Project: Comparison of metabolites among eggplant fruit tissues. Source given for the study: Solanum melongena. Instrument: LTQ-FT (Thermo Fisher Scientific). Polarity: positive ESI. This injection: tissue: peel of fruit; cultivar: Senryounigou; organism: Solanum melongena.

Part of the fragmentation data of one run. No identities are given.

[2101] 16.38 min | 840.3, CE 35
794.3/3%;804.3/5%;822.4/100%;823.4/33%

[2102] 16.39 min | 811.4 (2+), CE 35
666.1/26%;679.8/57%;680.6/51%;722.4/11%;723.2/13%
727.6/8%;736.4/91%;737.1/100%;738.1/8%;788.1/23%
793.7/15%;994.6/8%;1065.6/14%;1066.5/7%;1164.6/31%
1165.6/22%;1221.7/15%;1222.6/7%

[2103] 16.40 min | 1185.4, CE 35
551.2/58%;552.3/24%;643.5/20%;712.1/21%;713.2/44%
714.4/24%;875.2/29%;894.1/20%;947.0/18%;1005.1/100%
1006.2/31%;1023.3/37%;1024.2/19%;1108.1/23%;1149.5/32%
1165.8/65%;1166.5/66%;1167.3/59%

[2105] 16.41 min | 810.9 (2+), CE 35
666.0/18%;680.1/75%;681.1/16%;722.7/18%;727.8/11%
736.7/100%;737.6/24%;788.1/15%;789.2/4%;793.2/16%
994.5/5%;1065.6/9%;1066.6/5%;1164.5/22%;1165.6/14%
1166.7/4%;1221.7/10%;1222.7/6%

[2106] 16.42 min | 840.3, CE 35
794.4/3%;804.3/9%;805.4/5%;821.8/9%;822.4/100%
823.4/42%

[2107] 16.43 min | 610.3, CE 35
195.1/16%;224.3/3%;236.2/7%;365.3/14%;366.3/6%
368.2/13%;396.5/8%;397.3/100%;398.3/23%;399.3/4%
434.4/4%;436.2/13%;437.3/4%;448.3/95%;449.3/24%
450.4/4%;577.3/29%;578.3/10%

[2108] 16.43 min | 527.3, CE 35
218.1/70%;219.3/13%;220.2/61%;222.2/27%;236.2/18%
275.2/100%;276.3/50%;277.3/16%;279.3/67%;289.2/17%
291.2/84%;293.2/35%;310.3/31%;348.3/24%;363.3/19%
509.4/68%;510.4/37%;511.4/13%

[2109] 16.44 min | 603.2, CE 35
277.2/3%;295.2/5%;323.1/100%;324.2/18%;341.2/3%
409.3/4%;411.3/21%;412.2/5%;497.2/11%;499.3/3%
557.3/10%;585.3/35%;586.3/29%;587.3/7%;592.6/5%

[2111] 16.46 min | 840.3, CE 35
794.3/4%;804.4/6%;805.5/4%;822.4/100%;823.4/36%

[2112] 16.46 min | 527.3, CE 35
218.1/51%;219.3/19%;220.2/39%;222.2/18%;236.2/9%
237.2/14%;275.2/100%;276.3/48%;279.2/51%;289.3/10%
291.3/60%;293.3/26%;294.4/13%;310.4/26%;348.3/19%
363.3/17%;509.4/48%;510.4/45%

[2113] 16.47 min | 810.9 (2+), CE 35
666.1/34%;680.1/100%;681.1/18%;722.4/11%;723.1/16%
727.8/8%;736.3/88%;737.1/89%;738.0/10%;787.9/19%
788.6/14%;793.3/13%;1065.4/14%;1164.6/31%;1165.5/15%
1166.6/8%;1221.7/13%;1222.7/9%

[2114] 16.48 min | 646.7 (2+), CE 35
293.3/24%;329.6/10%;385.0/10%;410.9/30%;491.9/14%
500.8/7%;550.4/10%;556.8/84%;557.8/14%;628.2/8%
636.6/18%;637.5/17%;820.3/15%;821.4/10%;982.3/100%
983.3/45%;1000.3/11%;1128.3/7%

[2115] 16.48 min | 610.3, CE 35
195.2/15%;236.1/9%;365.2/14%;366.3/5%;368.3/11%
397.3/93%;398.3/20%;399.3/4%;434.2/4%;436.3/13%
448.2/100%;449.3/27%;450.3/4%;577.3/26%;578.3/8%
591.4/4%

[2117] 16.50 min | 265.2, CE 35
89.2/4%;114.1/11%;115.1/8%;152.1/6%;177.1/69%
178.2/7%;206.2/16%;248.2/100%;249.2/13%

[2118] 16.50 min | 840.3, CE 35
794.4/3%;804.3/7%;805.4/4%;822.3/100%;823.4/35%

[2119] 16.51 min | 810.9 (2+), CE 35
666.1/23%;679.9/35%;680.6/31%;722.6/20%;723.6/5%
727.6/5%;736.7/100%;737.6/24%;788.2/22%;789.1/6%
793.7/8%;1065.6/10%;1066.6/6%;1164.7/22%;1165.6/13%
1166.6/5%;1221.7/10%;1222.6/6%

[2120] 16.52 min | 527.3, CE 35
218.2/54%;220.3/41%;222.2/24%;236.3/18%;237.2/18%
275.2/100%;276.3/60%;277.3/16%;279.2/55%;289.3/29%
291.2/62%;293.2/35%;310.3/31%;348.3/25%;362.9/25%
456.3/21%;509.3/73%;510.4/41%

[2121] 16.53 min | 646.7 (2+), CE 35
293.3/31%;329.7/38%;410.9/31%;491.7/21%;549.5/18%
550.5/25%;551.4/12%;556.9/100%;558.2/15%;622.3/15%
628.4/13%;636.4/73%;637.3/21%;637.9/14%;820.3/12%
821.3/13%;982.3/97%;983.3/64%

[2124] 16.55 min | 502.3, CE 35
371.2/7%;403.3/7%;413.2/3%;452.3/7%;453.3/21%
454.3/5%;470.3/100%;471.3/30%;484.3/14%;485.3/29%
486.3/7%

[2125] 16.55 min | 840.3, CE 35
804.4/6%;805.5/4%;822.4/100%;823.4/33%

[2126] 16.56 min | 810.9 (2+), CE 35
666.0/28%;667.0/10%;679.8/63%;680.5/82%;681.7/9%
722.7/28%;727.7/12%;736.4/100%;737.1/100%;738.0/13%
788.1/36%;789.0/10%;793.7/10%;1065.5/14%;1164.6/35%
1165.7/22%;1221.6/13%;1222.7/12%

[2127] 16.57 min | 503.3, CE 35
371.3/6%;403.3/7%;452.3/6%;453.3/16%;454.3/5%
470.4/100%;471.3/27%;472.4/5%;484.3/10%;485.4/29%
486.3/8%;487.3/4%

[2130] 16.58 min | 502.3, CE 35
371.3/6%;403.2/6%;413.3/3%;452.4/9%;453.3/18%
454.4/4%;470.3/100%;471.3/28%;484.3/12%;485.3/26%
486.3/7%;487.4/3%

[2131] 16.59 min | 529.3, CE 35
177.2/7%;248.2/7%;265.2/100%

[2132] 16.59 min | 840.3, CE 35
804.3/7%;805.4/5%;822.3/100%;823.4/34%

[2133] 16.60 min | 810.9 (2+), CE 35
666.2/28%;667.1/11%;679.9/65%;680.6/53%;681.7/8%
722.5/28%;727.6/12%;736.4/100%;737.1/93%;788.1/31%
793.2/10%;793.9/12%;1065.5/14%;1066.6/11%;1164.6/36%
1165.5/21%;1166.7/6%;1221.7/8%

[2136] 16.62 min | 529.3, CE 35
177.1/6%;248.2/7%;265.2/100%

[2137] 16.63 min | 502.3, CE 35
371.3/7%;382.3/4%;403.3/8%;413.2/4%;452.3/6%
453.3/18%;454.3/5%;470.3/100%;471.3/26%;484.5/16%
485.4/31%;486.4/9%

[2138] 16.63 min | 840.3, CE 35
804.4/6%;805.5/3%;822.3/100%;823.3/33%

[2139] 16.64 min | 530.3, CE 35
177.2/5%;248.3/5%;265.2/100%;266.3/12%

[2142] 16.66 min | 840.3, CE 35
804.4/7%;805.4/4%;822.4/100%;823.3/30%

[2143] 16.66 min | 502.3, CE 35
371.3/6%;382.2/17%;383.3/6%;403.4/6%;413.2/6%
414.2/4%;427.4/3%;431.4/3%;452.3/8%;453.3/21%
454.3/6%;470.3/100%;471.3/26%;484.3/17%;485.3/44%
486.4/13%;487.4/4%

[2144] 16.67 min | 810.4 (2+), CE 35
666.1/42%;679.8/71%;680.6/57%;722.6/34%;723.4/10%
727.6/11%;736.4/100%;737.1/96%;738.1/9%;787.9/23%
788.6/23%;792.8/10%;793.7/17%;1065.5/15%;1164.6/36%
1165.6/17%;1221.7/16%;1222.7/10%

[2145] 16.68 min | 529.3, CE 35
177.0/6%;203.3/4%;248.2/5%;265.3/100%;432.0/8%
433.8/8%;464.1/3%;511.9/5%;519.3/4%

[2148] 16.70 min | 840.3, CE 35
794.4/4%;804.3/5%;805.3/3%;822.4/100%;823.4/28%

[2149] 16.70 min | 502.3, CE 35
381.5/4%;382.2/31%;383.2/7%;399.3/4%;403.3/4%
413.2/9%;414.3/7%;427.4/5%;431.2/6%;452.3/7%
453.3/21%;454.4/5%;470.3/100%;471.4/27%;484.3/21%
485.4/55%;486.4/14%;487.3/5%

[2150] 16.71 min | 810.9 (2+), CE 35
665.8/9%;666.7/10%;680.1/73%;681.0/9%;722.7/14%
727.7/6%;736.6/100%;737.6/19%;788.0/18%;788.9/7%
793.3/9%;994.5/4%;1065.5/10%;1066.7/4%;1164.6/21%
1165.6/14%;1221.6/7%;1222.7/5%

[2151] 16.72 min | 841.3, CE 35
794.3/3%;804.4/4%;822.3/100%;823.4/42%;824.5/8%

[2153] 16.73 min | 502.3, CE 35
356.3/4%;381.4/3%;382.2/36%;383.2/10%;399.3/4%
403.3/5%;413.3/12%;414.2/8%;431.2/6%;452.3/10%
453.3/22%;454.4/5%;470.4/100%;471.4/28%;484.5/26%
485.4/58%;486.4/17%;487.4/6%

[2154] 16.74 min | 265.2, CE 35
89.2/3%;114.2/10%;115.1/7%;152.2/6%;177.1/67%
178.2/7%;206.2/16%;248.2/100%;249.2/15%

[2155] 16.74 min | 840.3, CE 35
804.4/6%;805.3/4%;822.3/100%;823.3/30%

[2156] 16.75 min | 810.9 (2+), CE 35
666.0/17%;679.9/41%;680.6/21%;722.4/10%;723.2/12%
727.7/7%;736.6/100%;737.4/19%;738.2/6%;788.1/13%
793.2/7%;994.5/6%;1065.6/10%;1066.6/5%;1164.6/19%
1165.6/9%;1221.6/8%;1222.7/5%

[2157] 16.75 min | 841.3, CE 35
804.3/6%;805.3/4%;822.4/100%;823.4/44%;824.4/13%

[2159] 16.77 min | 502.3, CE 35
356.4/5%;382.1/39%;383.2/11%;399.2/5%;403.2/5%
413.2/13%;414.2/8%;427.2/5%;431.4/6%;452.3/9%
453.3/21%;454.3/7%;470.3/100%;471.4/28%;484.4/21%
485.3/63%;486.4/16%;487.4/5%

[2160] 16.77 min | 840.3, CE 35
804.4/6%;822.3/100%;823.3/27%

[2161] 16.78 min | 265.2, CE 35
89.2/3%;98.2/3%;114.1/11%;115.1/11%;152.1/7%
177.1/72%;178.1/8%;206.2/18%;248.2/100%;249.2/18%

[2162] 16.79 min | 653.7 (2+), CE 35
293.1/6%;491.6/4%;556.9/26%;557.8/4%;637.6/100%
638.3/71%;639.6/3%;820.3/5%;982.3/26%;983.3/11%

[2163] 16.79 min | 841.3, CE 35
804.3/5%;822.4/100%;823.4/43%;824.3/10%

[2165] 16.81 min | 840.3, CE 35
804.3/6%;822.3/100%;823.4/26%

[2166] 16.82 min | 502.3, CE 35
356.3/5%;382.2/37%;383.3/8%;413.2/11%;414.2/8%
427.5/5%;431.2/7%;432.2/5%;443.4/5%;452.3/11%
453.3/24%;454.4/5%;470.3/100%;471.3/29%;484.4/31%
485.3/65%;486.3/31%;487.4/8%

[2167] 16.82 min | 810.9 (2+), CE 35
666.1/16%;680.1/61%;681.1/10%;722.6/17%;727.7/7%
736.7/100%;737.6/19%;788.2/14%;792.8/4%;793.6/8%
994.5/6%;1065.6/9%;1066.8/5%;1164.5/17%;1165.5/16%
1221.7/9%;1222.7/6%;1223.6/3%

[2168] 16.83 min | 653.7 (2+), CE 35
293.2/6%;491.7/3%;550.4/3%;556.8/25%;558.0/3%
623.5/4%;636.4/6%;637.6/100%;638.4/68%;640.7/4%
982.3/24%;983.2/11%;984.3/4%

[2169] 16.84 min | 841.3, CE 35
804.4/5%;805.3/3%;822.3/100%;823.4/42%;824.5/9%

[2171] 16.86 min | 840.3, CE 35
794.4/4%;804.4/5%;822.4/100%;823.4/28%

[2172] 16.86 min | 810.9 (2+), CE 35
666.1/13%;667.1/5%;680.1/55%;681.0/11%;722.7/12%
727.7/5%;736.6/100%;737.6/16%;788.1/21%;789.0/6%
793.4/9%;1065.5/6%;1066.5/4%;1164.6/18%;1165.6/10%
1166.6/5%;1221.6/8%;1222.6/4%

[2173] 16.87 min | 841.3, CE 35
804.3/4%;822.4/100%;823.4/43%;824.3/13%

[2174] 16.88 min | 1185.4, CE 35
531.2/5%;533.2/14%;534.0/7%;551.2/40%;552.3/8%
713.2/56%;714.3/11%;875.1/20%;876.1/5%;893.2/5%
985.4/14%;1005.2/100%;1006.2/40%;1021.1/7%;1086.5/5%
1102.7/5%;1149.4/8%;1167.2/40%

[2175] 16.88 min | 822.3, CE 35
612.3/6%;613.3/3%;629.7/4%;630.3/18%;631.4/6%
648.3/9%;760.3/3%;775.6/4%;776.4/29%;777.5/9%
786.5/3%;803.5/11%;804.4/100%;805.4/51%;806.4/11%

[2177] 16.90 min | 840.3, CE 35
804.4/6%;805.3/3%;822.4/100%;823.3/27%

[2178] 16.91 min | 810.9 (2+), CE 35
666.1/34%;680.1/94%;681.1/20%;722.7/30%;723.7/8%
728.1/11%;736.4/100%;737.1/94%;787.9/17%;788.7/16%
793.1/15%;994.6/8%;1065.5/13%;1066.6/8%;1164.6/33%
1165.7/20%;1221.6/11%;1222.6/12%

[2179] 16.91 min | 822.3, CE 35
612.1/6%;613.2/4%;629.5/4%;630.4/15%;631.4/7%
648.5/9%;734.3/3%;760.4/4%;775.7/3%;776.4/26%
777.4/15%;803.6/15%;804.4/100%;805.3/47%;806.3/12%

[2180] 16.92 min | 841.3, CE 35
804.3/5%;805.3/3%;822.4/100%;823.4/48%;824.4/12%

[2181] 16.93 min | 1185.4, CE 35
533.2/52%;534.2/11%;551.4/22%;661.4/7%;713.2/31%
714.4/13%;823.1/17%;858.9/7%;875.1/12%;876.3/7%
892.4/8%;893.2/10%;985.3/10%;987.1/8%;1005.2/100%
1006.2/34%;1101.6/12%;1167.2/44%

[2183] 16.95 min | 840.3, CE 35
804.3/5%;822.3/100%;823.4/25%

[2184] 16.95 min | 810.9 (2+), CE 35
666.1/23%;680.1/88%;681.0/20%;722.4/9%;723.1/13%
727.7/13%;736.4/100%;737.1/85%;737.9/7%;788.0/15%
788.6/14%;793.7/12%;1065.5/14%;1066.6/9%;1164.6/21%
1165.5/20%;1221.7/12%;1222.7/8%

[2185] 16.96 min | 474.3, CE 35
165.1/11%;220.1/7%;221.3/4%;222.2/100%;223.3/10%
236.2/8%;293.3/3%;310.3/3%;456.4/8%;457.3/27%
458.3/7%

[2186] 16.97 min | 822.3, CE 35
612.4/14%;613.3/7%;629.5/5%;630.3/22%;631.4/9%
632.3/8%;648.3/12%;734.4/5%;760.3/4%;776.4/48%
777.4/14%;778.3/4%;787.4/5%;788.4/5%;803.6/27%
804.4/100%;805.4/52%;806.4/17%

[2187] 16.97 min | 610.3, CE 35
174.2/3%;195.1/14%;236.2/10%;365.2/10%;368.3/10%
397.2/100%;398.3/26%;399.5/3%;436.1/10%;448.3/83%
449.3/22%;450.3/3%;577.3/20%;578.3/8%

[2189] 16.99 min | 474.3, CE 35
165.2/8%;222.1/100%;223.2/13%;236.2/8%;293.2/4%
456.3/8%;457.3/21%;458.4/7%

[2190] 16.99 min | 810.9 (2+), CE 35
666.1/20%;679.8/37%;680.6/36%;722.4/11%;723.1/9%
727.8/5%;736.6/100%;737.5/17%;738.1/6%;787.9/9%
788.5/10%;994.5/4%;1065.6/9%;1066.5/5%;1164.6/18%
1165.6/10%;1221.7/8%;1222.7/6%

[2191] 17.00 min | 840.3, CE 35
804.4/4%;822.4/100%;823.4/32%

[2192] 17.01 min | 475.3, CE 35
165.1/9%;222.1/100%;223.3/13%;236.3/8%;293.3/4%
310.3/3%;456.4/8%;457.3/20%;458.3/6%

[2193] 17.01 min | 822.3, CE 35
612.3/16%;613.4/9%;629.3/4%;630.3/23%;631.5/6%
632.5/9%;648.5/11%;649.4/4%;724.6/4%;735.4/4%
776.3/39%;777.4/15%;778.3/5%;786.4/5%;803.3/17%
804.4/100%;805.4/47%;806.5/24%

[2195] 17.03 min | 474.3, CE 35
165.1/10%;222.2/100%;223.3/9%;236.2/8%;310.4/3%
456.2/8%;457.3/25%;458.4/6%
